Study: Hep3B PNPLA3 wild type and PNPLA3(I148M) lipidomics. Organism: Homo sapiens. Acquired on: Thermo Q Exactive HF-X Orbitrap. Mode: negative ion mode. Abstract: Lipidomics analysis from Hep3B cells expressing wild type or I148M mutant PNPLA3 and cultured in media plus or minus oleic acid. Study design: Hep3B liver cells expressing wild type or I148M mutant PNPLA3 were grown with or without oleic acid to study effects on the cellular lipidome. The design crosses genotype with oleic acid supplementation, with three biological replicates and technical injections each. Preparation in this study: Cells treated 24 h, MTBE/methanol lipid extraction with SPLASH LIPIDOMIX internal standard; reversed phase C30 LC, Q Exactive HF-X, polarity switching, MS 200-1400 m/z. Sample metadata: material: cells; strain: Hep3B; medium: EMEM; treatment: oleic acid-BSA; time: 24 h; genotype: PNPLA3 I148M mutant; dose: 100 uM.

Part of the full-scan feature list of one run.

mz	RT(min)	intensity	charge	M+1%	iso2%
306.9190	19.82	1.8e5	-	-	-
536.8840	19.82	1.7e5	-	-	-
1294.1259	19.82	9.5e4	1	84	45
248.9316	19.82	7.6e4	-	-	-
373.0498	19.82	5.1e4	-	-	-
530.8672	19.82	4.5e4	-	-	-
610.5617	19.82	4.4e4	-	-	-
420.9051	19.82	3.9e4	-	-	-
508.8764	19.82	3.8e4	-	-	-
374.9066	19.83	1.3e5	-	-	-
468.8963	19.83	1.1e5	-	-	-
367.9605	19.83	7.8e4	-	-	-
457.3883	19.83	6.4e4	-	-	-
488.8931	19.83	6.0e4	-	-	-
308.9159	19.83	5.7e4	-	-	-
272.0192	19.83	5.1e4	-	-	-
392.9560	19.83	3.8e4	-	-	-
249.0356	19.84	1.8e5	-	-	-
470.9720	19.84	1.1e5	-	-	-
538.9595	19.84	8.9e4	-	-	-
296.8926	19.84	7.5e4	-	-	-
401.9254	19.84	7.2e4	-	-	-
498.9167	19.84	4.3e4	-	-	-
352.9880	19.84	4.1e4	-	-	-
469.9131	19.84	3.9e4	-	-	-
588.8978	19.86	1.5e5	-	-	-
582.8805	19.86	8.2e4	-	-	-
510.8812	19.86	6.9e4	-	-	-
532.9422	19.86	4.9e4	-	-	-
1012.8748	19.86	3.9e4	-	-	-
540.9047	19.86	3.7e4	-	-	-
813.5976	19.88	2.2e5	1	43	13
747.6160	19.88	2.0e5	-	-	-
724.8727	19.88	5.8e4	-	-	-
578.8688	19.88	5.7e4	-	-	-
798.6060	19.88	5.3e4	-	-	-
624.8686	19.88	4.5e4	-	-	-
719.5858	19.88	4.3e4	-	-	-
763.6057	19.88	4.1e4	-	-	-
294.9506	19.89	2.4e5	-	-	-
859.5878	19.89	6.8e4	1	72	-
604.8719	19.89	5.7e4	-	-	-
273.9804	19.89	5.1e4	-	-	-
805.5797	19.89	4.5e4	-	-	-
572.9245	19.89	4.0e4	-	-	-
637.5901	19.89	3.8e4	-	-	-
442.8939	19.90	9.3e4	-	-	-
650.8688	19.90	4.2e4	-	-	-
364.8793	19.90	3.9e4	-	-	-
720.5894	19.90	3.9e4	-	-	-
499.4354	19.92	2.5e5	-	-	-
522.9142	19.92	7.0e4	-	-	-
241.9960	19.92	6.1e4	-	-	-
691.6970	19.92	5.8e4	-	-	-
748.6189	19.92	4.5e4	-	-	-
286.0268	19.93	2.0e5	-	-	-
513.4514	19.93	9.6e4	-	-	-
248.9793	19.93	8.2e4	-	-	-
1404.9989	19.93	7.8e4	1	65	-
430.9284	19.93	6.8e4	-	-	-
203.9406	19.93	3.9e4	-	-	-
1456.0259	19.95	3.1e5	1	93	46
1430.0097	19.95	1.4e5	1	104	37
248.9886	19.95	9.1e4	-	-	-
1479.0109	19.95	6.0e4	1	79	-
269.2122	19.95	4.5e4	-	-	-
227.9665	19.95	4.2e4	-	-	-
975.7662	19.97	3.1e5	1	61	24
249.0290	19.97	1.4e5	-	-	-
949.7507	19.97	1.4e5	1	66	-
248.9405	19.97	1.0e5	-	-	-
248.9688	19.97	1.0e5	-	-	-
248.9274	19.97	7.2e4	-	-	-
298.9573	19.97	7.1e4	-	-	-
359.0708	19.97	7.0e4	-	-	-
455.4105	19.97	5.7e4	-	-	-
1452.9950	19.97	4.2e4	-	-	-
328.9035	19.97	4.1e4	-	-	-
247.8196	19.98	1.1e5	-	-	-
248.9846	19.98	7.8e4	-	-	-
486.4231	19.98	4.8e4	-	-	-
334.9972	19.99	1.7e5	-	-	-
248.8919	19.99	1.4e5	-	-	-
1403.9944	19.99	1.0e5	-	-	-
221.8785	19.99	8.6e4	-	-	-
1478.0072	19.99	5.1e4	-	-	-
225.0072	19.99	5.1e4	-	-	-
371.9010	19.99	5.0e4	-	-	-
696.6581	19.99	4.5e4	-	-	-
559.4398	20.01	5.4e4	-	-	-
719.7282	20.01	3.8e4	-	-	-
436.9492	20.02	9.5e4	-	-	-
594.5914	20.02	8.0e4	-	-	-
223.0282	20.02	3.7e4	-	-	-
715.6128	20.04	5.8e4	-	-	-
606.9476	20.04	5.0e4	-	-	-
668.6264	20.04	4.1e4	-	-	-
735.5817	20.06	1.5e5	1	56	-
859.5878	20.06	7.3e4	1	58	-
578.8687	20.06	7.1e4	-	-	-
410.9513	20.06	4.7e4	-	-	-
757.6466	20.06	4.3e4	-	-	-
352.9879	20.06	4.3e4	-	-	-
672.8590	20.06	4.3e4	-	-	-
763.6043	20.06	4.0e4	-	-	-
624.8684	20.06	4.0e4	-	-	-
813.5979	20.07	2.3e5	1	54	-
274.9767	20.07	1.9e5	-	-	-
656.8853	20.07	1.5e5	-	-	-
639.5929	20.07	1.1e5	1	61	-
797.6028	20.07	1.1e5	1	48	-
584.5331	20.07	1.0e5	-	-	-
793.6295	20.07	7.5e4	-	-	-
556.8805	20.07	6.5e4	-	-	-
719.5870	20.07	5.2e4	-	-	-
572.9245	20.07	5.0e4	-	-	-
723.6858	20.07	4.3e4	-	-	-
1012.8740	20.07	3.8e4	-	-	-
650.8685	20.07	3.8e4	-	-	-
504.9364	20.08	2.6e5	-	-	-
333.9380	20.08	7.7e4	-	-	-
469.9132	20.08	4.4e4	-	-	-
364.8795	20.08	4.2e4	-	-	-
249.0364	20.10	1.0e5	-	-	-
471.4040	20.10	5.5e4	-	-	-
280.8984	20.10	5.5e4	-	-	-
385.9387	20.12	2.5e5	-	-	-
593.5880	20.12	1.8e5	-	-	-
528.4698	20.12	1.4e5	-	-	-
556.5014	20.12	1.4e5	-	-	-
248.9796	20.12	1.2e5	-	-	-
667.6237	20.12	8.0e4	-	-	-
248.9362	20.12	7.1e4	-	-	-
369.9648	20.12	4.5e4	-	-	-
567.5368	20.12	3.8e4	-	-	-
288.1398	20.12	3.8e4	-	-	-
607.6038	20.13	1.4e5	1	54	-
220.8772	20.13	1.3e5	-	-	-
248.9270	20.13	6.9e4	-	-	-
357.0112	20.13	6.7e4	-	-	-
651.6295	20.13	5.1e4	-	-	-
645.1504	20.13	4.4e4	-	-	-
248.9750	20.14	1.8e5	-	-	-
942.8484	20.14	6.9e4	-	-	-
265.9375	20.14	4.9e4	-	-	-
243.1600	20.14	4.5e4	-	-	-
210.9985	20.14	4.4e4	-	-	-
248.1502	20.14	3.8e4	-	-	-
248.8881	20.16	2.0e5	-	-	-
249.0289	20.16	1.4e5	-	-	-
214.4924	20.16	7.8e4	-	-	-
859.6902	20.16	3.9e4	-	-	-
977.7820	20.17	1.6e5	1	78	24
207.0883	20.17	5.9e4	-	-	-
951.7659	20.19	2.9e5	1	48	16
925.7502	20.19	1.5e5	1	66	-
891.7224	20.24	6.3e4	1	79	48
226.9657	20.25	2.6e5	1	15	17
849.7192	20.25	1.7e5	1	52	-
225.0073	20.25	1.2e5	-	-	-
215.0046	20.25	7.8e4	-	-	-
257.0518	20.25	4.9e4	-	-	-
299.0263	20.25	4.3e4	-	-	-
217.0002	20.25	4.3e4	-	-	-
218.9960	20.25	4.0e4	-	-	-
242.1760	20.26	5.9e4	-	-	-
315.2538	20.26	4.2e4	-	-	-
1003.7973	20.28	9.8e4	1	64	32
211.0972	20.28	6.6e4	-	-	-
285.9086	20.28	5.8e4	-	-	-
977.7821	20.30	1.5e5	1	76	-
362.9411	20.33	1.5e5	-	-	-
210.9986	20.33	3.7e4	-	-	-
250.1083	20.34	1.0e5	-	-	-
247.8200	20.34	9.6e4	-	-	-
486.4227	20.34	4.6e4	-	-	-
249.0329	20.35	2.2e5	-	-	-
231.9853	20.35	6.3e4	-	-	-
668.6272	20.35	4.7e4	-	-	-
249.0285	20.37	1.1e5	-	-	-
248.9884	20.37	4.8e4	-	-	-
727.6485	20.37	4.7e4	-	-	-
326.9046	20.37	4.2e4	-	-	-
248.8900	20.39	2.0e5	-	-	-
536.8838	20.39	1.5e5	-	-	-
735.5819	20.39	1.1e5	1	62	39
731.6222	20.39	9.8e4	-	-	-
468.8966	20.39	9.7e4	-	-	-
541.4827	20.39	7.2e4	-	-	-
436.9490	20.39	6.9e4	-	-	-
230.9313	20.39	6.7e4	-	-	-
430.9286	20.39	5.7e4	-	-	-
202.9391	20.39	5.5e4	-	-	-
394.8920	20.39	5.0e4	-	-	-
439.8885	20.39	5.0e4	-	-	-
956.8665	20.39	4.9e4	-	-	-
510.8815	20.39	4.5e4	-	-	-
328.9035	20.39	4.3e4	-	-	-
250.1161	20.39	4.0e4	-	-	-
385.9387	20.40	2.4e5	-	-	-
